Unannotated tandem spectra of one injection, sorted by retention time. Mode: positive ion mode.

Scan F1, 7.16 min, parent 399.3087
399.309 (100) 374.178 (15) 364.928 (7) 364.336 (17) 363.324 (9) 359.318 (7) 356.944 (11) 356.181 (8) 352.189 (11) 343.218 (8) 342.147 (8) 339.112 (13) 316.255 (10) 313.267 (9) 311.292 (10) 285.170 (16) 267.049 (9) 255.309 (14) 246.988 (12) 233.054 (9) 229.818 (9) 224.032 (7) 201.015 (11) 194.074 (11) 173.079 (9) 163.146 (9) 157.103 (9) 109.102 (15).

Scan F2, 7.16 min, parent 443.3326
443.332 (100) 441.320 (17) 441.272 (13) 438.437 (11) 412.719 (11) 411.383 (21) 407.040 (14) 403.166 (11) 386.312 (13) 383.355 (14) 359.186 (13) 353.182 (18) 327.746 (21) 321.192 (11) 309.037 (21) 299.150 (22) 287.121 (12) 281.145 (17) 278.253 (20) 267.179 (16) 266.049 (12) 254.098 (21) 249.111 (14) 234.084 (16) 233.077 (13) 215.036 (15) 179.068 (16) 137.135 (14).

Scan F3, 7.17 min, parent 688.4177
686.503 (9) 628.107 (10) 626.125 (11) 590.098 (13) 560.261 (19) 549.285 (10) 532.918 (11) 521.020 (11) 506.984 (16) 464.974 (10) 441.164 (11) 409.164 (13) 393.232 (10) 389.083 (10) 386.949 (14) 375.309 (60) 374.302 (100) 365.139 (16) 348.123 (11) 339.116 (10) 337.149 (10) 337.102 (19) 298.061 (11) 261.046 (13) 217.120 (9) 217.081 (9) 213.011 (12) 133.084 (12).

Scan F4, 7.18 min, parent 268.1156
268.117 (100) 251.208 (23) 249.148 (28) 244.202 (33) 232.120 (25) 229.210 (37) 229.071 (23) 228.076 (45) 221.154 (35) 213.168 (28) 211.206 (30) 203.061 (30) 198.968 (33) 194.094 (22) 191.175 (25) 189.137 (40) 186.116 (48) 185.115 (22) 172.094 (83) 167.111 (27) 147.097 (30) 142.155 (36) 125.095 (38) 121.074 (32) 111.115 (24) 101.059 (31) 97.048 (25) 85.101 (30).

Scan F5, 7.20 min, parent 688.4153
685.924 (21) 685.419 (15) 559.254 (14) 527.214 (20) 519.301 (15) 477.260 (19) 451.479 (14) 450.306 (15) 435.366 (15) 421.159 (14) 419.032 (16) 418.239 (15) 378.326 (22) 376.296 (20) 375.323 (50) 374.354 (14) 374.304 (100) 373.167 (13) 365.126 (20) 338.113 (16) 337.107 (44) 306.140 (16) 281.059 (15) 274.946 (14) 252.019 (18) 231.104 (26) 227.209 (16) 157.100 (18).

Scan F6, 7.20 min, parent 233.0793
233.078 (100) 229.056 (1) 216.812 (8) 215.132 (9) 215.021 (10) 206.124 (1) 204.125 (8) 201.154 (11) 197.133 (5) 192.146 (15) 191.114 (10) 176.052 (8) 172.095 (21) 164.949 (12) 155.002 (13) 144.092 (12) 127.127 (6) 107.080 (9) 87.041 (13).

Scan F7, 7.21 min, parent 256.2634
256.263 (100) 254.110 (6) 239.148 (8) 237.223 (7) 237.127 (6) 234.018 (5) 227.156 (7) 213.026 (7) 201.058 (6) 200.199 (5) 198.036 (5) 194.926 (7) 189.997 (8) 177.020 (8) 169.090 (5) 166.064 (4) 163.083 (6) 154.843 (3) 149.132 (7) 144.139 (9) 131.082 (10) 131.037 (6) 130.126 (9) 127.151 (5) 111.081 (9) 99.118 (8) 95.084 (7) 87.047 (10).

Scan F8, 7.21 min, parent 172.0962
149.945 (78) 143.994 (77) 139.041 (100) 137.965 (97) 119.085 (61) 113.096 (84) 110.979 (75) 100.046 (66) 87.045 (53).

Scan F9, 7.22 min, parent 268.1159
268.112 (100) 251.158 (34) 247.220 (26) 242.091 (27) 233.115 (27) 229.214 (51) 224.151 (33) 224.089 (31) 212.142 (72) 211.196 (33) 208.110 (30) 208.081 (35) 203.130 (60) 197.119 (29) 193.123 (26) 189.047 (26) 187.117 (34) 186.114 (71) 183.038 (32) 172.094 (32) 167.198 (37) 153.134 (33) 145.117 (33) 137.128 (32) 122.096 (25) 109.100 (38) 101.057 (60) 89.051 (39).

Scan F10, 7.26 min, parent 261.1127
261.113 (100) 247.116 (14) 245.145 (13) 243.172 (15) 239.211 (16) 227.153 (12) 218.117 (19) 215.010 (8) 203.155 (16) 203.070 (6) 201.137 (20) 196.963 (13) 179.084 (17) 159.969 (16) 143.996 (15) 140.087 (10) 138.168 (23) 137.923 (8) 130.139 (9) 112.077 (22) 95.051 (13).

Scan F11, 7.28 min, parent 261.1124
247.101 (90) 237.952 (39) 213.107 (100) 210.114 (77) 204.120 (45) 204.080 (74) 186.107 (84) 184.116 (31) 184.096 (73) 167.139 (71) 147.054 (94).

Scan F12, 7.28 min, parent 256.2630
256.263 (100) 254.186 (6) 245.157 (8) 239.148 (11) 239.089 (8) 238.225 (10) 238.185 (8) 237.219 (14) 234.060 (9) 225.072 (7) 215.054 (7) 191.062 (6) 183.108 (7) 180.088 (10) 173.103 (32) 171.012 (10) 163.075 (9) 149.137 (6) 148.052 (7) 142.106 (7) 139.112 (8) 133.082 (7) 131.123 (9) 116.111 (9) 115.116 (11) 107.973 (14) 88.076 (13) 85.099 (12).

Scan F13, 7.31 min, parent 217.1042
217.106 (100) 204.140 (25) 200.086 (29) 189.105 (18) 177.115 (21) 172.084 (26) 158.084 (21) 147.112 (24) 144.058 (18) 133.934 (21) 132.990 (23) 131.075 (29) 106.042 (23).

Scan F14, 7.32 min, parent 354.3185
354.321 (68) 352.315 (22) 352.217 (18) 338.421 (18) 338.343 (100) 335.295 (25) 332.303 (30) 331.338 (17) 331.305 (59) 321.317 (19) 314.293 (18) 310.297 (20) 296.190 (21) 273.238 (17) 242.212 (18) 208.236 (22) 184.070 (18) 143.124 (17) 141.114 (20) 129.073 (21) 125.131 (19) 117.074 (27) 111.061 (20) 100.062 (17) 99.060 (19) 97.100 (22) 95.085 (21) 83.019 (25).

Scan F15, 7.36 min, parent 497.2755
497.280 (100) 476.453 (15) 463.022 (9) 443.225 (11) 441.201 (11) 440.283 (13) 392.282 (11) 381.058 (13) 378.931 (10) 373.997 (12) 364.165 (12) 338.112 (11) 337.101 (14) 327.177 (14) 319.999 (15) 312.072 (12) 301.144 (9) 293.282 (12) 289.156 (11) 284.184 (12) 283.172 (20) 281.142 (9) 268.115 (9) 267.149 (8) 181.117 (19) 166.166 (11) 139.074 (11) 95.084 (16).

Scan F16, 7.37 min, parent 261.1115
256.772 (100) 251.993 (84) 239.906 (76) 220.127 (69) 215.024 (82) 212.890 (46) 204.975 (69) 201.168 (72) 201.111 (96) 200.137 (61) 186.112 (72) 179.110 (66) 162.086 (46) 159.083 (66) 142.939 (48) 90.988 (59).

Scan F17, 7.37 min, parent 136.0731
136.071 (100) 107.081 (27) 100.991 (18) 94.061 (30).

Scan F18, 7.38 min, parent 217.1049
217.107 (100) 213.139 (68) 212.991 (36) 195.047 (62) 175.034 (45) 174.955 (30) 172.110 (43) 157.070 (42) 139.149 (45) 118.067 (43) 105.037 (45) 97.064 (65) 87.043 (54).

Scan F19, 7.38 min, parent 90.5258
90.524 (48) 89.019 (45) 88.994 (4) 88.022 (100).

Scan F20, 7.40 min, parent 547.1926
545.399 (77) 545.327 (18) 517.454 (29) 488.176 (24) 487.118 (23) 465.060 (18) 441.878 (18) 409.317 (21) 390.964 (24) 361.239 (18) 340.420 (24) 339.118 (18) 338.107 (64) 337.104 (100) 336.915 (26) 335.129 (18) 279.116 (18) 263.235 (21) 263.161 (22) 252.123 (25) 235.092 (22) 234.075 (23) 233.082 (38) 197.013 (25) 193.007 (18) 176.056 (19) 172.094 (26) 156.115 (24).

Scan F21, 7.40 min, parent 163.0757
124.085 (71) 121.035 (63) 105.033 (100) 100.989 (90).

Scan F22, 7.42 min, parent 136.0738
136.075 (100) 117.964 (32) 96.065 (41).

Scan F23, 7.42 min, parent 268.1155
268.118 (100) 253.141 (22) 252.202 (19) 249.849 (22) 249.259 (28) 247.232 (20) 229.149 (25) 227.996 (28) 223.999 (4) 221.146 (23) 213.134 (24) 212.145 (29) 211.084 (26) 194.083 (23) 193.087 (28) 186.113 (53) 172.099 (75) 158.151 (36) 153.929 (21) 150.057 (27) 149.103 (28) 134.104 (21) 125.135 (25) 121.083 (25) 114.973 (3) 95.084 (23) 87.045 (30) 80.947 (14).

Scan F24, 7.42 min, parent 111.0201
100.014 (93) 97.034 (100) 88.996 (82) 82.087 (88).

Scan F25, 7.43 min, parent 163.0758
163.078 (100) 160.072 (59) 123.053 (98) 117.981 (37) 113.863 (8) 110.063 (80) 105.035 (66).

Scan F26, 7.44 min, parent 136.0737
136.368 (24) 136.110 (76) 136.072 (100) 135.086 (70).

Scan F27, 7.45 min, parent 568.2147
566.373 (21) 505.280 (24) 456.177 (29) 407.100 (27) 393.185 (27) 375.044 (25) 365.147 (30) 338.234 (29) 338.108 (21) 337.108 (73) 327.188 (31) 294.137 (31) 276.151 (26) 273.179 (21) 255.115 (28) 254.101 (100) 252.901 (21) 251.117 (22) 226.955 (23) 224.098 (35) 215.882 (25) 210.028 (21) 205.104 (31) 195.004 (29) 192.157 (23) 165.110 (26) 99.058 (26) 87.047 (28).

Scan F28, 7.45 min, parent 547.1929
545.406 (28) 544.376 (10) 518.238 (10) 511.206 (9) 485.072 (12) 403.754 (12) 401.125 (10) 387.008 (13) 339.105 (9) 338.110 (16) 337.106 (100) 312.258 (11) 311.125 (15) 310.970 (10) 306.746 (12) 302.212 (11) 284.302 (12) 273.179 (10) 263.135 (17) 248.904 (11) 243.002 (10) 234.079 (9) 233.076 (12) 219.120 (11) 211.040 (9) 193.068 (18) 193.013 (9) 172.092 (14).

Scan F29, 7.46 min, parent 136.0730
136.072 (100) 116.994 (38).

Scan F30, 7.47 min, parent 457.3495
457.347 (100) 455.349 (19) 455.179 (9) 433.257 (9) 418.357 (14) 412.857 (6) 399.212 (6) 386.433 (6) 359.303 (8) 350.166 (7) 339.346 (9) 337.109 (11) 331.026 (8) 326.311 (9) 321.295 (8) 268.161 (9) 267.163 (10) 233.079 (10) 233.036 (10) 231.996 (10) 225.117 (8) 209.121 (9) 199.070 (11) 194.934 (13) 163.072 (12) 159.143 (15) 130.094 (11) 128.016 (10).

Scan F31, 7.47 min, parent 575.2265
560.699 (30) 543.902 (28) 537.315 (24) 517.314 (25) 516.135 (26) 451.763 (32) 449.724 (23) 399.172 (24) 374.247 (21) 366.145 (79) 365.133 (81) 353.309 (23) 337.103 (100) 310.077 (28) 273.172 (21) 270.713 (41) 261.889 (22) 261.107 (38) 232.124 (29) 224.086 (28) 218.972 (24) 205.018 (26) 194.080 (22) 186.117 (28) 184.977 (24) 160.168 (29) 117.093 (27) 78.100 (21).

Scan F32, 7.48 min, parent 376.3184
376.319 (100) 374.378 (7) 374.332 (7) 374.303 (12) 373.862 (12) 351.298 (8) 342.202 (7) 337.138 (10) 337.096 (7) 336.189 (8) 332.231 (6) 311.300 (8) 301.182 (4) 291.137 (5) 267.059 (6) 265.155 (11) 262.117 (10) 261.165 (8) 261.101 (5) 258.096 (7) 233.085 (9) 217.152 (11) 214.084 (10) 209.147 (10) 195.106 (7) 163.911 (6) 149.067 (6) 128.953 (7).

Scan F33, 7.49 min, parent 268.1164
268.113 (100) 237.967 (38) 235.172 (70) 233.162 (80) 226.251 (48) 226.162 (43) 224.157 (45) 221.152 (40) 212.139 (39) 211.199 (56) 209.109 (41) 208.116 (64) 203.135 (51) 194.133 (64) 187.119 (38) 186.120 (46) 163.163 (40) 158.151 (39) 151.172 (75) 137.135 (67) 126.089 (63) 125.130 (39) 111.115 (63) 100.080 (71) 95.084 (63) 87.041 (39) 85.103 (64) 83.088 (46).

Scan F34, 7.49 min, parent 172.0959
172.094 (100) 155.114 (58) 142.120 (36) 119.089 (48) 109.106 (71) 93.071 (46) 92.965 (38) 87.046 (60) 77.980 (5).

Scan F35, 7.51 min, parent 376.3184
376.319 (100) 374.382 (7) 374.315 (6) 339.083 (5) 336.770 (3) 333.222 (4) 329.974 (3) 329.256 (6) 324.271 (2) 323.141 (3) 317.246 (6) 301.241 (6) 285.987 (8) 233.078 (15) 225.111 (5) 213.026 (5) 204.077 (9) 203.785 (1) 195.118 (4) 180.177 (8) 151.062 (6) 150.018 (10) 121.105 (9) 111.052 (3) 107.965 (5) 81.031 (7).

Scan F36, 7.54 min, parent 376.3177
376.320 (100) 374.382 (18) 360.299 (11) 358.870 (11) 337.215 (17) 337.124 (16) 334.166 (18) 334.104 (24) 333.204 (16) 307.155 (27) 295.195 (23) 292.959 (18) 269.103 (16) 263.013 (27) 259.139 (20) 233.079 (24) 227.198 (25) 222.102 (18) 211.179 (23) 167.080 (6) 161.138 (19) 156.138 (22) 155.111 (16) 149.060 (29) 107.967 (19) 105.035 (14) 99.901 (24) 89.062 (22).

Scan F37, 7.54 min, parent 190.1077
190.105 (100) 187.071 (12) 167.945 (31) 149.928 (18) 148.085 (26) 147.936 (26) 146.060 (31) 141.089 (23) 137.140 (33) 134.058 (23) 131.974 (15) 130.089 (29) 117.078 (29) 109.106 (19) 91.054 (36) 87.045 (17) 85.103 (30).

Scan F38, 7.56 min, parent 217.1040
217.105 (100) 215.021 (21) 201.151 (16) 199.075 (15) 195.042 (22) 189.014 (14) 173.080 (16) 158.085 (25) 136.096 (19) 135.955 (8) 130.085 (15) 120.089 (15) 105.033 (21) 97.101 (16) 90.982 (13).

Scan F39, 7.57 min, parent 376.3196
376.322 (100) 374.305 (13) 369.252 (16) 365.195 (13) 337.328 (13) 337.128 (10) 322.151 (1) 306.899 (14) 275.956 (6) 269.240 (10) 267.270 (12) 261.111 (16) 249.120 (12) 234.076 (11) 233.140 (12) 233.080 (18) 224.080 (17) 217.085 (7) 216.069 (14) 205.047 (11) 184.885 (10) 171.137 (24) 170.965 (13) 162.023 (1) 149.099 (19) 148.047 (6) 87.060 (13).

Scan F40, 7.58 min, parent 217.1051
217.106 (100) 210.048 (22) 183.108 (13) 177.123 (20) 177.076 (21) 176.106 (16) 175.093 (20) 172.113 (17) 172.092 (18) 158.079 (16) 155.126 (16) 150.074 (22) 111.079 (18).

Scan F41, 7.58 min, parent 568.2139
565.498 (17) 565.323 (17) 523.246 (23) 443.414 (18) 439.129 (20) 425.295 (22) 402.197 (17) 401.269 (16) 401.233 (20) 355.214 (18) 339.121 (20) 338.117 (16) 337.102 (100) 311.981 (24) 311.689 (15) 305.084 (16) 303.156 (15) 285.275 (18) 254.119 (44) 254.099 (42) 252.120 (16) 235.123 (16) 221.010 (18) 212.070 (23) 177.049 (15) 172.097 (43) 130.089 (15) 115.077 (17).

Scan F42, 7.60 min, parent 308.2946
308.293 (100) 306.161 (22) 291.274 (21) 290.917 (27) 290.134 (19) 289.153 (22) 266.279 (22) 251.145 (18) 221.093 (23) 220.074 (19) 212.206 (22) 195.084 (17) 191.150 (19) 189.129 (18) 179.174 (18) 179.137 (17) 174.852 (22) 172.093 (22) 167.049 (21) 163.077 (18) 149.128 (19) 137.135 (21) 128.106 (19) 111.077 (22) 109.963 (26) 109.104 (17) 100.074 (33) 95.086 (16).

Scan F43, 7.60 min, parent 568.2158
566.505 (19) 555.383 (32) 504.011 (18) 426.291 (22) 367.097 (23) 366.147 (23) 355.705 (27) 339.801 (22) 338.172 (24) 338.112 (46) 337.105 (65) 335.177 (17) 313.661 (28) 312.079 (23) 305.139 (23) 300.982 (23) 298.672 (17) 267.271 (18) 262.188 (19) 254.099 (100) 253.136 (18) 252.126 (53) 233.079 (20) 213.099 (18) 210.772 (16) 186.951 (26) 181.050 (17) 172.097 (35).

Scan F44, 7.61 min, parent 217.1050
217.107 (100) 201.123 (26) 190.112 (49) 189.121 (31) 182.074 (52) 171.090 (32) 133.075 (26) 109.100 (36) 102.069 (28) 83.988 (29).

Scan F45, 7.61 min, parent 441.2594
441.259 (100) 418.292 (36) 415.304 (61) 394.108 (40) 381.105 (30) 379.295 (38) 376.362 (36) 371.226 (29) 365.130 (31) 359.246 (29) 349.356 (38) 341.254 (30) 306.255 (32) 297.169 (37) 239.088 (55) 237.161 (35) 234.072 (32) 231.294 (45) 224.133 (33) 222.191 (37) 205.044 (32) 203.135 (35) 202.105 (36) 166.097 (60) 156.135 (41) 136.078 (50) 108.078 (35) 87.095 (40).

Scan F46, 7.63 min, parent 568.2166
565.280 (14) 564.128 (15) 496.102 (13) 445.270 (16) 416.168 (16) 344.143 (13) 340.116 (19) 338.110 (39) 337.102 (100) 287.897 (12) 286.973 (12) 280.007 (13) 256.193 (15) 256.072 (14) 254.103 (21) 253.147 (16) 251.133 (13) 243.141 (15) 221.025 (14) 217.011 (16) 172.098 (42) 167.031 (16) 165.112 (18) 164.038 (16) 133.088 (15) 107.082 (13) 99.120 (15) 77.006 (15).

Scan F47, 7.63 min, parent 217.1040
217.107 (100) 187.106 (35) 175.115 (29) 173.095 (32) 162.063 (21) 112.963 (27) 109.116 (3) 105.033 (25) 90.977 (19) 87.047 (29).

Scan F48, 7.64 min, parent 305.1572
305.153 (100) 303.166 (8) 303.141 (44) 303.052 (46) 287.209 (45) 285.271 (19) 266.182 (11) 259.174 (34) 248.168 (21) 246.108 (22) 241.893 (26) 235.172 (15) 213.093 (15) 205.050 (32) 198.949 (35) 183.205 (17) 166.151 (5) 165.107 (23) 138.901 (17) 114.064 (33) 105.937 (29).

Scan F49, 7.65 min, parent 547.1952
545.388 (23) 545.305 (29) 544.177 (14) 521.262 (15) 481.344 (45) 400.195 (18) 376.154 (16) 367.368 (27) 365.136 (59) 348.959 (35) 339.117 (29) 338.111 (100) 337.105 (88) 331.291 (12) 311.304 (19) 304.990 (27) 303.860 (23) 298.003 (23) 289.062 (17) 261.124 (42) 249.099 (19) 234.084 (61) 233.076 (62) 231.138 (40) 231.089 (31) 208.111 (29) 207.970 (16) 168.040 (29).

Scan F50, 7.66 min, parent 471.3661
471.368 (100) 469.350 (11) 469.195 (13) 468.954 (13) 425.148 (15) 413.173 (13) 371.254 (9) 365.127 (9) 359.251 (10) 337.110 (10) 335.221 (9) 322.302 (10) 315.206 (13) 267.163 (9) 265.262 (13) 261.108 (13) 255.100 (13) 254.099 (19) 211.078 (10) 210.083 (18) 191.054 (10) 175.095 (9) 175.066 (17) 164.921 (9) 148.982 (10) 138.098 (13) 125.082 (13) 90.122 (20).

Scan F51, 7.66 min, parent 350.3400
350.342 (100) 344.277 (25) 335.292 (27) 334.294 (20) 333.665 (26) 333.288 (29) 309.157 (26) 308.256 (30) 306.315 (28) 303.267 (19) 293.000 (19) 291.301 (33) 273.255 (22) 264.266 (24) 233.082 (27) 231.102 (24) 227.033 (21) 220.184 (31) 209.150 (21) 195.098 (33) 181.163 (36) 168.133 (25) 166.062 (18) 151.096 (29) 147.999 (24) 144.006 (32) 98.101 (30) 95.088 (44).

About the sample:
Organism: Homo sapiens
MS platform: maXis (Bruker Daltonics maXis series)
Preparation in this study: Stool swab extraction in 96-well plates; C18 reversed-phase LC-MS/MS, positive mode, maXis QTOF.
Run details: material: human stool
Title: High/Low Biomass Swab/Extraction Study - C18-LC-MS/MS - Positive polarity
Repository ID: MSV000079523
